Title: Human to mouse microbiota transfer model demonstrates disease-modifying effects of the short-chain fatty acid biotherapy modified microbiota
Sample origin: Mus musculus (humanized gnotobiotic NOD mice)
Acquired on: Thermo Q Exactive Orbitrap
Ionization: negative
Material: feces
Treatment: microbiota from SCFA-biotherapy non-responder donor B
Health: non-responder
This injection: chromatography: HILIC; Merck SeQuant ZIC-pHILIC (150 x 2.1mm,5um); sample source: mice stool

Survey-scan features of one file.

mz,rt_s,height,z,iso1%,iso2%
206.9968,753,3.1e5,-,-,-
365.1351,754,8.4e5,-,-,-
249.0050,754,5.3e5,-,-,-
356.1209,754,4.3e5,-,-,-
304.0494,754,3.3e5,-,-,-
210.0878,754,2.7e5,-,-,-
199.0246,754,2.6e5,-,-,-
257.0778,755,6.3e5,-,-,-
346.1130,755,5.9e5,-,-,-
333.0283,755,4.1e5,-,-,-
261.0871,756,6.3e5,-,-,-
223.0441,756,5.6e5,-,-,-
213.0879,756,4.6e5,-,-,-
132.0301,756,4.0e5,-,-,-
182.0128,756,3.5e5,-,-,-
243.0983,756,3.2e5,-,-,-
175.0722,757,8.5e5,-,-,-
160.0978,757,4.7e5,-,-,-
314.0704,757,4.3e5,-,-,-
227.0669,757,3.4e5,-,-,-
300.1203,757,1.4e6,-,-,-
163.0611,757,1.4e6,-,-,-
234.0978,757,5.3e5,-,-,-
276.0733,757,4.2e5,-,-,-
294.9034,757,3.2e5,-,-,-
155.0018,758,1.8e6,-,-,-
168.0777,758,1.6e6,-,-,-
158.0821,758,1.3e6,-,-,-
243.0492,758,9.3e5,-,-,-
381.1391,758,7.2e5,1,28,-
220.0825,758,6.7e5,-,-,-
215.0672,758,6.5e5,-,-,-
201.0770,758,5.3e5,-,-,-
314.0860,758,4.9e5,-,-,-
155.0349,758,4.4e5,-,-,-
359.1923,758,4.3e5,-,-,-
464.1876,758,4.2e5,-,-,-
159.0410,758,4.2e5,-,-,-
332.1100,758,3.3e5,-,-,-
202.0602,758,3.2e5,-,-,-
385.1615,758,3.1e5,-,-,-
160.0402,758,2.8e5,-,-,-
175.0610,759,2.2e6,1,10,-
297.1206,759,6.2e5,-,-,-
449.1297,759,5.9e5,-,-,-
511.2507,759,2.9e5,-,-,-
194.0820,759,2.9e5,-,-,-
391.1327,759,2.8e5,-,-,-
379.1500,759,2.7e5,-,-,-
330.0608,760,2.6e6,1,11,-
162.9600,760,1.9e6,-,-,-
206.9497,760,1.0e6,-,-,-
320.1727,760,7.9e5,1,22,-
120.0697,760,7.6e5,-,-,-
293.1082,760,7.3e5,-,-,-
288.0722,760,4.3e5,-,-,-
352.0428,760,4.3e5,-,-,-
416.1782,760,3.5e5,-,-,-
366.1391,760,3.0e5,-,-,-
286.1884,761,1.1e6,-,-,-
266.0780,761,7.0e5,-,-,-
325.1008,761,3.8e5,-,-,-
387.1511,761,3.3e5,-,-,-
428.1772,761,3.0e5,-,-,-
252.0880,762,6.2e5,-,-,-
184.9678,763,2.7e6,-,-,-
303.1196,763,1.4e6,1,16,-
282.0839,763,1.2e6,-,-,-
245.0430,763,8.4e5,-,-,-
225.0494,763,4.7e5,-,-,-
140.9780,764,1.2e6,-,-,-
268.0830,764,7.8e5,-,-,-
287.1246,764,5.9e5,-,-,-
188.9392,766,2.8e6,-,-,-
94.9805,766,1.9e6,-,-,-
117.0192,766,4.6e5,-,-,-
283.0935,766,4.5e5,-,-,-
371.0980,766,4.3e5,-,-,-
713.4722,766,4.0e5,-,-,-
287.0517,766,3.8e5,-,-,-
371.1568,766,3.4e5,-,-,-
234.0360,766,3.1e5,-,-,-
298.1051,766,3.1e5,-,-,-
145.9835,766,3.0e5,-,-,-
196.0725,767,8.6e5,-,-,-
361.0924,767,4.3e5,-,-,-
152.0828,767,4.0e5,-,-,-
218.1032,767,3.6e5,-,-,-
413.1301,767,3.2e5,-,-,-
391.1355,767,3.2e5,-,-,-
188.0927,767,3.2e5,-,-,-
295.0670,767,3.2e5,-,-,-
341.0882,767,3.1e5,-,-,-
399.1514,767,2.8e5,-,-,-
191.0560,767,2.6e6,1,10,-
178.0719,767,2.4e6,-,-,-
154.0620,767,8.3e5,-,-,-
122.0246,767,7.7e5,-,-,-
299.0873,767,5.1e5,-,-,-
156.0778,767,3.9e5,-,-,-
347.1113,767,3.6e5,-,-,-
345.2140,767,2.8e5,-,-,-
325.0781,767,2.6e5,-,-,-
296.1000,768,1.7e6,-,-,-
228.9316,768,1.4e6,-,-,-
194.0433,768,1.1e6,-,-,-
318.0822,768,3.8e5,-,-,-
218.0546,768,3.0e5,-,-,-
222.0696,769,9.6e5,-,-,-
85.0293,769,3.3e5,-,-,-
357.0770,769,2.8e5,-,-,-
373.1246,770,4.8e5,-,-,-
347.0967,770,3.1e5,-,-,-
162.0770,771,6.9e5,-,-,-
368.0977,771,4.8e5,-,-,-
222.9148,771,3.6e5,-,-,-
345.1662,772,3.3e5,-,-,-
315.2036,772,3.3e5,-,-,-
190.0720,773,1.6e6,-,-,-
281.0659,773,6.8e5,-,-,-
224.0674,773,4.1e5,-,-,-
408.1499,773,2.7e5,-,-,-
239.0560,773,2.6e5,-,-,-
232.0825,774,1.6e6,-,-,-
154.0144,774,9.9e5,-,-,-
288.1221,774,9.7e5,-,-,-
258.1821,774,7.7e5,-,-,-
302.0874,774,5.8e5,-,-,-
183.0286,774,5.1e5,-,-,-
126.9049,774,3.9e5,-,-,-
357.1426,774,3.5e5,-,-,-
311.0774,774,3.5e5,-,-,-
110.0246,774,3.4e5,-,-,-
221.0454,774,3.1e5,-,-,-
389.1296,774,2.8e5,-,-,-
269.0468,774,2.7e5,-,-,-
180.9580,774,2.6e5,-,-,-
284.0444,775,9.9e5,-,-,-
313.0564,775,9.6e5,1,16,-
148.0767,775,6.6e5,-,-,-
94.9805,776,1.9e6,-,-,-
276.0544,776,3.4e5,-,-,-
390.1366,776,2.7e5,-,-,-
253.0929,777,2.2e6,1,14,-
468.1722,777,5.9e5,-,-,-
165.0529,777,3.8e5,-,-,-
130.0226,777,2.9e5,-,-,-
220.1188,777,2.2e6,1,9,-
158.1185,777,1.7e6,1,12,-
348.0809,777,6.3e5,-,-,-
263.0968,777,3.4e5,-,-,-
167.0209,778,7.7e5,-,-,-
185.0124,778,4.4e5,-,-,-
99.0450,778,4.4e5,-,-,-
232.0934,778,4.2e5,-,-,-
354.1422,778,3.4e5,-,-,-
326.0839,778,2.6e5,-,-,-
316.0880,778,2.6e5,-,-,-
259.0934,779,5.9e5,-,-,-
273.1210,779,4.6e5,-,-,-
545.1708,779,3.3e5,-,-,-
267.0720,780,2.3e6,-,-,-
322.0523,780,8.1e5,-,-,-
345.1088,780,3.4e5,-,-,-
328.1017,780,3.3e5,-,-,-
227.0031,780,2.6e5,-,-,-
282.1091,781,1.8e6,-,-,-
197.0454,781,1.6e6,-,-,-
362.1830,781,1.2e6,1,25,-
289.0693,781,9.0e5,-,-,-
511.0852,781,6.7e5,-,-,-
151.0611,781,4.3e5,-,-,-
113.0355,782,1.6e6,-,-,-
190.0936,782,1.0e6,-,-,-
419.1408,782,9.6e5,-,-,-
167.0446,782,8.4e5,-,-,-
343.0312,782,7.4e5,-,-,-
239.0769,782,7.3e5,-,-,-
187.0224,782,5.6e5,-,-,-
132.0664,782,5.6e5,-,-,-
165.0258,782,5.2e5,-,-,-
241.0352,782,3.8e5,-,-,-
165.0650,782,3.4e5,-,-,-
229.0827,782,3.2e5,-,-,-
245.1140,783,1.3e6,-,-,-
242.0410,783,9.2e5,-,-,-
231.0985,783,6.5e5,-,-,-
89.0240,783,5.3e5,-,-,-
384.1150,783,5.2e5,-,-,-
406.0740,783,3.4e5,-,-,-
195.0386,783,2.6e5,-,-,-
280.1039,784,1.6e6,1,14,-
87.0086,784,3.4e5,-,-,-
492.1821,784,2.6e5,-,-,-
237.0404,785,2.2e6,1,13,-
230.1143,785,3.9e5,-,-,-
308.0127,785,3.2e5,-,-,-
328.1338,785,3.0e5,-,-,-
258.1086,786,8.5e5,-,-,-
165.0549,787,6.0e5,-,-,-
